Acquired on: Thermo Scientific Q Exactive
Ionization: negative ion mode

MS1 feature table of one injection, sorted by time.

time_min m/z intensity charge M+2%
8.41 97.960 5.7e4 - -
8.41 194.928 5.5e4 - -
8.41 178.815 4.6e4 - -
8.41 159.887 3.6e4 - -
8.42 136.863 2.4e5 - -
8.42 182.920 3.4e4 - -
8.43 138.860 4.7e4 - -
8.44 202.029 5.1e4 - -
8.44 179.919 3.1e4 - -
8.45 105.955 1.2e5 - -
8.45 236.879 6.3e4 - -
8.45 189.052 4.5e4 - -
8.45 156.912 3.2e4 - -
8.46 154.062 2.9e5 - -
8.47 149.945 3.5e5 - -
8.47 215.838 3.0e5 - -
8.47 245.845 6.9e4 - -
8.47 217.108 4.7e4 - -
8.48 110.985 2.8e5 - -
8.48 78.959 2.1e5 - -
8.48 125.855 6.2e4 - -
8.48 238.877 6.2e4 - -
8.48 83.001 4.5e4 - -
8.48 283.029 4.4e4 - -
8.48 219.007 3.5e4 - -
8.49 92.025 5.2e4 - -
8.49 613.140 3.9e4 - -
8.50 103.957 2.5e5 - -
8.51 123.947 8.2e4 - -
8.51 125.946 6.4e4 - -
8.51 245.103 5.9e4 - -
8.52 141.071 3.4e5 - -
8.52 270.003 1.3e5 - -
8.52 148.950 3.3e4 - -
8.54 140.963 3.5e5 - -
8.54 179.038 2.0e5 - -
8.54 151.026 5.7e4 - -
8.54 120.987 3.1e4 - -
8.59 106.041 1.0e5 - -
8.60 140.964 3.1e5 - -
8.60 220.996 5.5e4 - -
8.60 217.108 4.7e4 - -
8.60 182.922 3.5e4 - -
8.61 383.052 1.8e5 - -
8.61 219.562 7.7e4 - -
8.61 271.999 5.4e4 - -
8.61 347.059 4.8e4 - -
8.61 766.108 4.4e4 - -
8.61 393.541 4.4e4 - -
8.61 440.133 3.6e4 - -
8.62 141.071 3.1e5 - -
8.62 302.534 1.1e5 - -
8.64 171.006 2.9e5 - -
8.64 174.016 6.0e4 - -
8.65 175.025 5.8e4 - -
8.65 628.056 5.5e4 - -
8.66 140.963 3.2e5 - -
8.66 83.050 3.1e4 - -
8.69 123.858 6.3e4 - -
8.71 217.072 5.5e4 - -
8.72 83.049 4.5e4 - -
8.72 121.072 3.0e4 - -
8.73 744.105 5.6e4 - -
8.73 684.084 4.3e4 - -
8.73 125.855 3.0e4 - -
8.75 179.038 1.9e5 - -
8.75 540.054 1.6e5 1 -
8.75 217.108 4.1e4 - -
8.77 314.946 3.2e4 - -
8.78 218.006 1.5e5 - -
8.78 203.056 6.5e4 - -
8.79 140.963 3.2e5 1 -
8.80 122.033 1.9e5 - -
8.80 202.026 9.7e4 1 -
8.81 144.916 6.4e4 - -
8.81 161.936 5.9e4 - -
8.82 97.931 3.7e4 - -
8.82 141.921 3.0e4 - -
8.83 159.939 2.3e5 - -
8.83 299.006 1.1e5 - -
8.83 337.001 3.2e4 - -
8.84 140.963 3.0e5 - -
8.84 142.925 3.8e4 - -
8.84 164.021 3.2e4 - -
8.85 141.070 2.9e5 - -
8.85 187.905 5.4e4 - -
8.85 156.945 4.5e4 - -
8.86 174.992 3.1e5 - -
8.86 323.029 9.5e4 - -
8.86 114.934 8.1e4 - -
8.86 613.140 7.0e4 1 -
8.89 117.929 1.7e5 1 -
8.89 118.927 4.5e4 - -
8.89 256.996 4.3e4 - -
8.89 123.858 3.6e4 - -
8.90 83.001 4.1e4 - -
8.91 100.926 8.3e4 - -
8.92 141.034 3.2e4 - -
8.93 111.009 9.5e4 - -
8.93 132.982 5.0e4 - -
8.93 236.953 3.8e4 - -
8.94 194.906 2.4e5 - -
8.94 122.033 1.8e5 - -
8.95 134.895 2.7e5 - -
8.95 135.895 3.1e4 - -
8.96 136.892 8.0e4 - -
8.96 587.030 7.1e4 - -
8.96 571.068 5.8e4 - -
8.96 123.947 3.1e4 - -
8.97 141.071 2.4e5 - -
8.98 165.019 2.1e5 1 -
9.01 195.906 3.1e4 - -
9.02 205.072 1.3e5 1 -
9.05 175.061 1.2e5 - -
9.05 198.954 5.9e4 - -
9.07 161.046 2.5e5 1 -
9.08 173.045 1.3e5 - -
9.08 319.089 3.5e4 - -
9.09 189.041 7.4e4 - -
9.09 257.114 3.2e4 - -
9.10 131.035 2.4e5 1 -
9.10 98.972 1.9e5 - -
9.10 115.004 1.7e5 - -
9.10 191.056 8.7e4 - -
9.10 123.027 7.1e4 - -
9.11 141.071 2.0e5 - -
9.11 96.976 1.6e5 - -
9.11 297.107 6.0e4 - -
9.11 304.061 5.6e4 - -
9.11 156.997 4.4e4 - -
9.11 280.957 4.1e4 - -
9.11 118.927 3.2e4 - -
9.14 177.040 6.4e4 - -
9.15 83.001 3.8e4 - -
9.15 410.564 3.6e4 - -
9.15 118.023 3.4e4 - -
9.15 83.049 3.4e4 - -
9.16 148.033 4.0e4 - -
9.18 175.025 9.0e4 - -
9.18 356.104 3.4e4 - -
9.19 448.004 9.0e4 - -
9.19 235.046 3.3e4 - -
9.20 169.985 4.7e4 - -
9.21 141.071 2.0e5 - -
9.22 259.022 9.5e4 - -
9.25 168.043 4.2e4 - -
9.25 95.980 4.0e4 - -
9.25 171.911 3.2e4 - -
9.26 76.970 4.1e4 - -
9.27 179.038 2.2e5 - -
9.27 140.964 2.0e5 - -
9.28 527.961 3.2e4 - -
9.29 252.988 5.1e4 - -
9.30 505.979 1.6e5 1 -
9.31 240.871 3.3e4 - -
9.32 141.071 1.8e5 - -
9.32 164.021 4.4e4 - -
9.33 156.895 3.9e4 - -
9.34 162.893 5.6e4 - -
9.34 282.958 4.1e4 - -
9.34 160.893 3.4e4 - -
9.35 260.976 6.9e4 - -
9.35 159.894 3.2e4 - -
9.35 322.045 3.0e4 - -
9.36 338.067 7.7e4 - -
9.36 205.035 7.6e4 - -
9.36 298.932 6.2e4 - -
9.37 173.009 1.4e5 - -
9.37 337.041 1.3e5 - -
9.37 293.997 1.0e5 - -
9.37 371.538 6.1e4 - -
9.37 216.020 3.8e4 - -
9.38 217.016 1.5e5 - -
9.38 210.992 5.3e4 - -
9.38 198.017 3.3e4 - -
9.39 196.976 2.8e5 - -
9.39 141.071 1.5e5 - -
9.39 152.986 6.0e4 - -
9.40 187.996 1.4e5 - -
9.40 264.942 7.2e4 - -
9.40 136.863 3.4e4 - -
9.41 78.982 1.8e5 - -
9.41 410.563 1.0e5 - -
9.41 156.999 7.8e4 - -
9.41 174.988 7.8e4 - -
9.41 194.928 5.1e4 - -
9.41 161.009 4.3e4 - -
9.41 209.030 3.3e4 - -
9.41 377.013 3.1e4 - -
9.42 176.926 1.8e5 - -
9.42 266.900 9.6e4 - -
9.42 282.953 7.6e4 - -
9.42 186.965 7.1e4 - -
9.42 264.952 3.6e4 - -
9.43 296.982 3.1e5 1 -
9.43 282.962 1.4e5 - -
9.43 219.012 9.9e4 - -
9.43 523.999 5.8e4 - -
9.43 265.042 5.7e4 - -
9.43 280.910 4.7e4 - -
9.43 380.939 4.7e4 - -
9.43 312.172 3.5e4 - -
9.43 163.025 3.0e4 - -
9.44 194.859 1.1e5 - -
9.44 295.986 8.3e4 - -
9.44 176.860 5.8e4 - -
9.45 98.956 1.6e5 - -
9.45 122.966 4.0e4 - -
9.45 500.972 3.0e4 - -
9.46 195.033 1.5e5 - -
9.46 97.976 4.7e4 - -
9.46 362.051 4.5e4 - -
9.46 706.813 3.5e4 - -
9.47 177.011 9.1e4 - -
9.47 392.905 3.9e4 - -
9.47 293.084 3.3e4 - -
9.47 136.863 3.0e4 - -
9.48 284.911 7.4e4 - -
9.48 116.983 5.0e4 - -
9.48 196.983 4.8e4 - -
9.48 458.853 3.5e4 - -
9.48 97.959 3.4e4 - -
9.49 488.877 2.7e5 - -
9.49 512.822 1.2e5 - -
9.49 296.895 3.4e4 - -
9.50 140.964 1.3e5 - -
9.50 495.866 3.2e4 - -
9.50 236.948 3.2e4 - -
9.51 196.951 2.6e5 - -
9.51 425.081 1.1e5 - -
9.51 196.933 3.4e4 - -
9.51 119.976 3.2e4 - -
9.52 198.918 3.2e5 - -
9.52 127.897 2.6e5 - -
9.52 140.977 1.8e5 - -
9.52 294.928 1.1e5 - -
9.52 496.863 8.1e4 - -
9.52 202.932 7.3e4 - -
9.52 610.800 6.6e4 - -
9.52 138.980 6.0e4 - -
9.52 139.980 5.9e4 - -
9.52 79.957 5.4e4 - -
9.52 684.831 4.8e4 - -
9.52 409.146 3.3e4 - -
9.53 159.965 3.4e5 - -
9.53 141.071 1.4e5 - -
9.53 334.880 1.4e5 - -
9.53 398.886 1.2e5 - -
9.53 96.979 1.1e5 - -
9.53 96.978 1.0e5 - -
9.53 586.854 9.7e4 - -
9.53 196.983 8.3e4 - -
9.53 608.836 7.9e4 - -
9.53 132.946 5.9e4 - -
9.53 278.950 4.1e4 - -
9.53 191.105 4.0e4 - -
9.53 118.927 4.0e4 - -
9.53 96.986 3.0e4 - -
9.54 294.872 9.6e4 - -
9.54 414.846 6.5e4 - -
9.54 195.951 5.7e4 - -
9.54 180.900 4.5e4 - -
9.55 236.903 7.4e4 - -
9.55 79.963 5.6e4 - -
9.55 118.927 4.9e4 - -
9.55 175.946 4.3e4 - -
9.55 300.909 4.1e4 - -
9.55 742.883 3.7e4 - -
9.55 397.890 3.4e4 - -
9.56 134.895 3.0e5 - -
9.56 198.893 2.8e5 - -
9.56 140.963 1.5e5 - -
9.56 194.860 1.5e5 - -
9.56 179.884 9.6e4 - -
9.56 176.860 8.1e4 - -
9.56 289.115 6.2e4 - -
9.56 198.983 5.7e4 - -
9.56 184.001 4.5e4 - -
9.56 179.976 3.7e4 - -
9.56 180.883 3.2e4 - -
9.57 510.859 1.5e5 - -
9.57 644.907 5.7e4 - -
9.57 176.890 4.9e4 - -
9.57 220.943 4.6e4 - -
9.57 161.914 4.6e4 - -
9.57 423.161 3.4e4 - -
9.57 294.826 3.2e4 - -
9.57 546.929 3.1e4 - -
9.57 160.935 2.7e5 - -
9.57 96.940 2.1e5 - -
9.57 99.926 1.6e5 - -
9.57 195.033 1.2e5 - -
9.57 159.939 1.2e5 - -
9.57 136.892 9.3e4 - -
9.57 232.902 4.9e4 - -
9.58 296.820 2.2e5 1 -
9.58 114.934 9.4e4 - -
9.58 115.921 6.0e4 - -
9.58 326.188 4.2e4 - -
9.58 630.818 3.8e4 - -
9.59 226.830 4.1e4 - -
9.59 135.895 3.2e4 - -
9.59 154.966 3.2e4 - -
9.60 117.929 2.0e5 - -
9.60 194.860 9.4e4 - -
9.60 176.861 5.3e4 - -
9.60 156.944 4.3e4 - -
9.60 161.936 3.3e4 - -
9.64 744.084 7.3e4 1 -
9.64 121.072 3.0e4 - -
9.65 174.934 5.2e4 - -
9.65 387.551 4.4e4 - -
9.66 141.071 1.6e5 - -
9.66 165.040 3.3e4 - -
9.67 96.984 4.0e4 - -
9.67 174.988 3.0e4 - -
9.67 80.917 3.0e4 - -
9.68 113.025 1.4e5 - -
9.68 175.025 9.4e4 - -
9.68 196.886 5.5e4 - -
9.68 194.928 4.9e4 - -
9.68 323.028 4.2e4 - -
9.68 105.955 3.9e4 - -
9.68 601.009 3.5e4 - -
9.68 403.998 3.1e4 - -
9.69 78.937 3.1e5 - -
9.69 140.963 1.6e5 - -
9.69 300.001 3.8e4 - -
9.70 156.999 7.0e4 - -
9.71 141.071 1.7e5 - -
9.71 265.042 1.5e5 - -
9.71 262.032 7.3e4 - -
9.72 140.964 1.4e5 - -
9.73 259.022 1.5e5 1 -
9.73 96.956 4.3e4 - -
9.74 352.890 3.6e4 - -
9.75 238.981 3.0e4 - -
9.76 254.959 1.2e5 - -
9.76 625.947 9.0e4 - -
9.76 312.464 8.4e4 - -
9.76 505.626 4.3e4 - -
9.76 83.001 3.8e4 - -
9.76 185.155 3.6e4 - -
9.76 320.453 3.3e4 - -
9.76 236.948 3.3e4 - -
9.77 603.965 3.3e5 1 -
9.77 252.491 2.9e5 - -
9.77 527.970 2.0e5 1 -
9.77 263.475 1.6e5 2 -
9.77 293.486 1.5e5 - -
9.77 587.979 6.6e4 1 -
9.77 701.942 5.6e4 - -
9.77 506.352 4.8e4 - -
9.77 723.924 4.1e4 - -
9.77 264.474 3.5e4 - -
9.78 96.958 6.6e4 - -
9.78 188.905 3.2e4 - -
9.79 78.936 2.3e5 - -
9.79 135.971 4.5e4 - -
9.79 252.992 4.3e4 - -
9.79 190.935 4.2e4 - -
9.79 505.621 3.9e4 - -
9.80 427.025 1.1e5 - -
9.82 138.971 4.9e4 - -
9.83 505.625 3.5e4 - -
9.84 273.002 2.6e5 - -
9.84 402.011 8.3e4 - -
9.84 370.979 5.8e4 - -
9.84 217.016 5.2e4 - -
9.84 83.001 4.1e4 - -
9.85 140.963 1.8e5 - -
9.87 156.999 8.8e4 - -
9.87 135.051 3.5e4 - -
9.89 78.982 1.6e5 - -
9.90 164.021 6.4e4 - -
9.91 156.999 8.2e4 - -
9.91 105.955 3.8e4 - -
9.92 78.937 1.6e5 - -
9.92 532.841 5.2e4 - -
9.93 434.864 5.7e4 - -
9.93 83.001 4.3e4 - -
9.94 141.070 1.9e5 - -
9.94 78.981 1.5e5 - -
9.94 336.887 8.4e4 - -
9.98 105.955 3.9e4 - -
10.02 140.963 1.8e5 - -
10.02 337.041 3.7e4 - -
10.03 141.071 1.8e5 - -
10.04 254.913 2.3e5 - -
10.05 95.976 3.5e4 - -
10.07 97.000 3.0e5 - -
10.08 78.936 1.2e5 - -
10.08 190.935 5.0e4 - -
10.08 293.997 3.7e4 - -
10.09 140.963 1.6e5 - -
10.09 294.993 1.3e5 - -
10.09 442.017 8.2e4 - -
10.09 475.989 4.7e4 - -
10.10 97.000 3.3e5 - -
10.11 105.955 3.9e4 - -
